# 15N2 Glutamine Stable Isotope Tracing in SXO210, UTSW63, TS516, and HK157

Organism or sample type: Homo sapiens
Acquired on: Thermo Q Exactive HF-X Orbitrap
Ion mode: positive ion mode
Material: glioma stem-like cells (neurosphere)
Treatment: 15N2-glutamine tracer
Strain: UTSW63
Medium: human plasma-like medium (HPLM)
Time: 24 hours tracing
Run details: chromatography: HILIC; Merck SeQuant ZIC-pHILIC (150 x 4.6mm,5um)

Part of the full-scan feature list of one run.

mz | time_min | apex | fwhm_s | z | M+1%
773.622 | 1.08 | 3.8e6 | 6 | - | -
224.794 | 1.08 | 6.8e5 | 7 | - | -
352.320 | 1.10 | 5.7e5 | 6 | - | -
81.070 | 1.10 | 5.2e5 | 16 | - | -
693.560 | 1.10 | 3.4e5 | 6 | - | -
224.796 | 1.10 | 3.2e5 | 16 | - | -
228.195 | 1.12 | 5.3e6 | 8 | 1 | 11
393.284 | 1.12 | 5.0e5 | 7 | - | -
377.261 | 1.12 | 4.8e5 | 6 | - | -
837.529 | 1.13 | 2.1e6 | 8 | 1 | 48
679.435 | 1.13 | 6.8e5 | 16 | 1 | 42
158.153 | 1.15 | 9.9e5 | 12 | - | -
211.168 | 1.15 | 3.8e5 | 8 | - | -
290.268 | 1.17 | 2.2e6 | 5 | - | -
356.351 | 1.17 | 1.5e6 | 21 | - | -
358.367 | 1.17 | 8.2e5 | 21 | 1 | 17
272.257 | 1.17 | 4.4e5 | 8 | - | -
454.387 | 1.17 | 4.2e5 | 20 | - | -
328.320 | 1.17 | 2.9e5 | 7 | - | -
111.092 | 1.21 | 1.5e6 | 5 | - | -
104.107 | 1.21 | 8.2e5 | 7 | - | -
86.096 | 1.21 | 5.6e5 | 10 | - | -
763.596 | 1.25 | 3.7e5 | 15 | - | -
426.356 | 1.29 | 1.1e6 | 22 | 1 | 24
428.372 | 1.29 | 8.4e5 | 24 | - | -
790.556 | 1.29 | 4.2e5 | 35 | - | -
330.335 | 1.31 | 6.5e5 | 26 | - | -
130.159 | 1.35 | 2.4e6 | 54 | - | -
172.132 | 1.35 | 1.1e6 | 9 | - | -
122.096 | 1.35 | 9.4e5 | 10 | 1 | 8
109.101 | 1.35 | 6.6e5 | 14 | - | -
524.369 | 1.39 | 3.9e5 | 37 | - | -
290.268 | 1.41 | 1.2e7 | 23 | 1 | 12
522.353 | 1.41 | 1.1e6 | 38 | - | -
400.340 | 1.41 | 3.9e5 | 29 | - | -
326.377 | 1.41 | 3.9e5 | 30 | 1 | 27
263.080 | 1.41 | 3.2e5 | 20 | - | -
388.252 | 1.41 | 3.1e5 | 15 | 1 | 20
360.361 | 1.46 | 5.5e5 | 32 | 1 | 28
344.227 | 1.46 | 4.2e5 | 16 | 1 | 18
523.357 | 1.46 | 3.4e5 | 35 | - | -
368.424 | 1.46 | 3.3e5 | 27 | - | -
84.081 | 1.48 | 3.8e5 | 8 | - | -
75.055 | 1.50 | 2.8e6 | 17 | - | -
141.113 | 1.50 | 1.5e6 | 13 | - | -
298.346 | 1.50 | 9.5e5 | 35 | - | -
230.247 | 1.50 | 3.4e5 | 36 | 1 | 17
300.200 | 1.54 | 4.2e5 | 14 | 1 | 14
283.174 | 1.54 | 4.0e5 | 12 | 1 | 16
496.338 | 1.58 | 7.7e5 | 46 | 1 | 27
114.091 | 1.60 | 1.5e7 | 7 | - | -
83.060 | 1.60 | 2.0e6 | 9 | - | -
239.148 | 1.60 | 1.1e6 | 10 | 1 | 9
256.174 | 1.60 | 3.7e5 | 8 | - | -
494.322 | 1.60 | 3.1e5 | 42 | - | -
274.273 | 1.62 | 1.0e6 | 39 | - | -
207.017 | 1.62 | 2.9e5 | 20 | - | -
114.091 | 1.64 | 1.6e7 | 8 | 1 | 3
75.055 | 1.64 | 3.5e6 | 7 | - | -
332.330 | 1.64 | 3.0e6 | 45 | 1 | 20
160.042 | 1.66 | 5.3e5 | 3 | - | -
195.122 | 1.70 | 2.8e6 | 8 | 1 | 6
138.091 | 1.75 | 1.0e6 | 10 | - | -
373.060 | 1.75 | 9.1e5 | 9 | 1 | 14
171.148 | 1.75 | 8.7e5 | 55 | - | -
271.318 | 1.75 | 4.1e5 | 42 | - | -
114.037 | 1.75 | 3.3e5 | 12 | - | -
89.071 | 1.77 | 1.3e6 | 41 | - | -
357.086 | 1.77 | 7.1e5 | 9 | 1 | 17
160.042 | 1.79 | 4.0e6 | 10 | - | -
335.105 | 1.79 | 2.0e6 | 10 | 1 | 14
176.070 | 1.79 | 1.9e6 | 10 | 1 | 7
75.055 | 1.81 | 3.8e6 | 14 | - | -
270.315 | 1.81 | 2.2e6 | 44 | - | -
112.112 | 1.81 | 8.7e5 | 64 | 1 | 7
88.075 | 1.83 | 2.2e6 | 42 | - | -
83.060 | 1.83 | 1.9e6 | 21 | - | -
480.307 | 1.85 | 3.6e5 | 42 | 1 | 30
304.308 | 1.91 | 3.0e5 | 17 | - | -
151.096 | 1.93 | 1.1e6 | 7 | 1 | 5
173.078 | 1.95 | 4.1e5 | 8 | - | -
168.122 | 1.95 | 3.7e5 | 7 | - | -
266.172 | 1.97 | 1.5e6 | 8 | 1 | 12
466.291 | 1.97 | 9.1e5 | 35 | - | -
198.185 | 1.97 | 6.8e5 | 9 | 1 | 12
282.145 | 1.97 | 4.1e5 | 9 | 1 | 13
212.236 | 1.97 | 3.2e5 | 41 | - | -
226.180 | 1.99 | 7.3e6 | 8 | 1 | 8
244.190 | 1.99 | 3.4e6 | 8 | 1 | 10
75.055 | 2.00 | 4.0e6 | 9 | - | -
325.272 | 2.00 | 5.4e5 | 31 | 1 | 16
91.054 | 2.00 | 4.8e5 | 57 | - | -
180.174 | 2.00 | 3.0e5 | 9 | - | -
79.021 | 2.02 | 6.2e6 | 9 | 1 | 1
79.021 | 2.06 | 6.9e6 | 5 | 1 | 1
89.071 | 2.06 | 2.9e6 | 5 | 1 | 2
131.081 | 2.06 | 3.8e5 | 10 | - | -
304.299 | 2.10 | 3.7e7 | 44 | 1 | 22
212.164 | 2.10 | 5.3e5 | 5 | - | -
284.330 | 2.10 | 4.3e5 | 43 | - | -
